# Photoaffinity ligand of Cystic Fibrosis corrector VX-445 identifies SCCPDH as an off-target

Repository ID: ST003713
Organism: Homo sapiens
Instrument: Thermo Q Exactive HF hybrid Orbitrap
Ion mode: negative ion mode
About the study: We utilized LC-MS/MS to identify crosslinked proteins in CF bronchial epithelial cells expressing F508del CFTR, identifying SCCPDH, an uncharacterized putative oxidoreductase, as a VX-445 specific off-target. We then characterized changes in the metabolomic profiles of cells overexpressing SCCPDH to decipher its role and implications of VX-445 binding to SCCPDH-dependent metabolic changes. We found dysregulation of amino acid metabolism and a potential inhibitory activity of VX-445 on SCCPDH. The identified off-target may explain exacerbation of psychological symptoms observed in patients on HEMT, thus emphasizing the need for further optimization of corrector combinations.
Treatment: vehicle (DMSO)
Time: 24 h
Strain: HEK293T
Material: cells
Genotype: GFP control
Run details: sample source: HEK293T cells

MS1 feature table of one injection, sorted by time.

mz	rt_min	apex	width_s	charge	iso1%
181.014	2.41	2.7e4	3	-	-
132.034	2.41	2.7e4	2	-	-
275.056	2.41	8.0e4	2	-	-
274.060	2.41	5.8e4	1	-	-
179.033	2.41	4.1e4	2	-	-
259.044	2.41	2.9e4	2	-	-
201.057	2.41	2.4e4	1	-	-
114.024	2.42	2.6e5	2	-	-
233.044	2.42	1.6e5	4	-	-
231.048	2.42	4.1e4	2	-	-
232.048	2.42	6.7e4	2	-	-
71.014	2.42	4.8e4	1	-	-
173.045	2.43	6.0e4	7	-	-
144.959	2.43	3.9e4	2	-	-
91.030	2.43	3.8e4	1	-	-
202.041	2.43	5.9e4	2	-	-
786.531	2.43	3.3e4	3	-	-
595.023	2.43	2.8e4	1	-	-
440.998	2.43	2.7e4	1	-	-
335.013	2.43	2.5e4	1	-	-
186.040	2.44	5.7e4	2	-	-
160.029	2.44	1.0e5	8	-	-
195.810	2.44	6.3e4	2	-	-
172.017	2.44	3.3e4	2	-	-
339.009	2.44	4.4e4	1	-	-
133.050	2.44	3.7e4	2	-	-
308.998	2.45	6.2e4	4	-	-
155.951	2.45	6.4e4	3	-	-
188.948	2.46	8.2e4	3	-	-
485.338	2.46	1.5e5	1	-	-
89.232	2.47	2.6e5	6	-	-
144.991	2.47	6.1e4	4	-	-
192.997	2.47	1.1e5	9	-	-
231.967	2.48	2.4e5	5	-	-
375.091	2.48	1.2e5	4	-	-
229.952	2.48	8.8e4	13	-	-
448.180	2.48	2.2e5	5	-	-
447.184	2.48	1.5e5	3	-	-
221.012	2.49	1.6e5	10	-	-
188.049	2.49	1.2e5	7	-	-
